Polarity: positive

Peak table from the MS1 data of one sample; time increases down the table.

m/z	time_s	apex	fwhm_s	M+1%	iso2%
158.005	473	1.3e1	4	-	-
128.957	474	4.5e1	7	-	-
169.982	474	1.2e1	6	-	-
114.080	475	1.2e1	7	-	-
112.961	475	2.0e1	4	-	-
182.986	476	2.8e1	6	-	-
487.275	476	1.7e1	8	-	-
241.887	477	1.9e1	4	-	-
603.374	477	1.3e1	4	-	-
143.960	477	1.3e1	7	-	-
156.966	478	1.1e1	6	-	-
111.523	478	1.8e1	6	-	-
115.970	478	1.7e1	5	-	-
184.989	478	1.2e1	4	-	-
532.306	478	1.2e1	5	-	-
186.962	479	2.9e1	3	-	-
283.250	479	3.8e1	10	-	-
636.238	479	2.9e1	11	-	-
127.040	479	1.1e1	6	-	-
679.279	480	2.3e1	5	-	-
684.266	480	1.7e1	6	-	-
511.272	480	1.2e1	6	-	-
186.965	481	3.5e1	2	-	-
602.367	481	3.5e1	3	-	-
300.247	481	1.6e1	5	-	-
257.232	482	5.1e1	15	-	-
505.279	482	2.6e1	4	-	-
682.281	482	2.3e1	11	-	-
607.320	482	3.6e1	4	-	-
111.986	482	2.2e1	7	-	-
487.305	482	1.6e1	6	-	-
681.285	482	1.4e1	2	-	-
231.053	482	1.1e1	4	-	-
565.307	483	2.1e1	3	-	-
485.287	483	1.8e1	3	-	-
569.328	483	1.6e1	7	-	-
130.970	484	5.1e1	56	-	-
149.028	484	1.8e1	6	-	-
115.963	484	1.7e1	5	-	-
643.269	484	1.2e1	3	-	-
